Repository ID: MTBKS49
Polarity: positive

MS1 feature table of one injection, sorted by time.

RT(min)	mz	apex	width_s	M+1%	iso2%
13.02	483.262	3.4e1	2	-	-
13.04	245.877	6.4e1	23	-	-
13.04	675.275	4.6e1	3	-	-
13.04	672.259	3.8e1	6	-	-
13.06	829.486	9.0e1	10	-	-
13.06	614.404	6.3e1	6	-	-
13.06	416.183	5.9e1	15	-	-
13.06	751.316	3.2e1	7	-	-
13.07	641.291	8.7e1	10	-	-
13.07	831.465	7.5e1	5	-	-
13.07	674.275	5.3e1	11	-	-
13.07	112.516	5.3e1	7	-	-
13.07	631.403	5.2e1	19	58	-
13.07	617.421	4.1e1	4	-	-
13.07	865.418	3.4e1	9	-	-
13.08	425.188	7.8e1	27	-	-
13.08	140.994	7.2e1	13	-	-
13.08	817.463	6.4e1	11	-	-
13.08	517.348	5.8e1	7	-	-
13.08	835.442	3.4e1	7	-	-
13.09	790.461	4.0e1	6	-	-
13.09	501.337	3.4e1	5	-	-
13.10	629.433	1.1e2	10	-	-
13.10	789.463	6.6e1	5	77	-
13.10	776.458	5.5e1	16	-	-
13.10	645.425	4.7e1	11	-	-
13.10	616.413	4.4e1	4	-	-
13.10	507.329	4.2e1	12	-	-
13.10	678.391	4.0e1	6	-	-
13.10	844.499	3.6e1	5	-	-
13.10	642.305	3.6e1	3	-	-
13.10	417.177	3.5e1	8	-	-
13.11	432.193	1.1e2	11	63	-
13.11	529.356	8.6e1	10	-	-
13.11	659.372	8.2e1	5	-	-
13.11	627.424	7.9e1	4	-	-
13.11	579.391	5.1e1	13	-	-
13.11	548.360	4.7e1	11	-	-
13.11	425.685	3.5e1	5	-	-
13.11	870.553	3.4e1	2	-	-
13.12	432.195	1.3e2	23	53	-
13.12	757.446	1.1e2	21	58	-
13.12	596.394	4.4e1	18	-	-
13.12	842.518	1.3e2	21	56	-
13.12	433.194	6.3e1	22	-	-
13.12	831.478	5.4e1	6	-	-
13.12	815.449	5.2e1	10	-	-
13.12	426.187	4.3e1	7	-	-
13.12	832.453	4.1e1	5	-	-
13.12	850.428	4.1e1	4	-	-
13.12	546.387	4.0e1	17	-	-
13.12	742.455	3.7e1	6	-	-
13.12	830.500	3.7e1	5	-	-
13.13	863.449	4.8e1	5	-	-
13.13	383.150	4.7e1	5	-	-
13.13	660.377	4.2e1	7	-	-
13.13	483.253	3.9e1	7	-	-
13.13	391.279	3.4e1	5	-	-
13.13	141.981	3.3e1	8	-	-
13.13	628.440	3.2e1	5	-	-
13.14	547.358	1.1e2	22	-	-
13.14	677.384	9.0e1	9	-	-
13.14	596.400	4.4e1	5	-	-
13.14	641.435	4.3e1	11	-	-
13.14	881.416	3.9e1	9	72	-
13.15	533.346	6.5e1	8	-	-
13.15	615.409	6.4e1	8	-	-
13.15	442.209	4.6e1	17	-	-
13.15	673.450	3.4e1	3	-	-
13.16	655.276	1.3e2	15	-	-
13.16	613.413	1.3e2	5	-	-
13.16	353.263	1.2e2	23	25	-
13.16	284.908	3.6e1	5	-	-
13.17	441.208	8.0e1	21	-	-
13.17	434.193	3.4e1	8	-	-
13.18	381.153	4.9e1	6	-	-
13.18	633.407	3.9e1	16	-	-
13.19	598.402	3.5e1	3	-	-
13.20	139.987	5.8e1	61	-	-
13.20	753.271	5.2e1	5	-	-
13.20	223.988	3.8e1	11	-	-
13.21	184.984	1.2e2	92	-	-
13.22	621.268	1.2e2	16	56	53
13.22	753.279	4.9e1	8	-	-
13.22	507.326	4.6e1	4	-	-
13.23	515.325	8.1e1	6	-	-
13.23	597.400	7.7e1	19	-	-
13.23	441.714	4.2e1	14	-	-
13.23	659.272	3.6e1	7	-	-
13.23	543.249	3.3e1	13	-	-
13.24	654.261	5.9e1	7	-	-
13.24	186.980	5.5e1	21	-	-
13.25	383.155	4.9e1	12	-	-
13.25	675.276	4.4e1	20	-	-
13.25	815.437	3.6e1	8	-	-
13.25	409.269	3.5e1	3	-	-
13.25	463.300	3.5e1	3	-	-
13.25	434.200	3.4e1	8	-	-
13.27	687.266	8.4e1	8	-	-
13.27	392.265	7.4e1	21	-	-
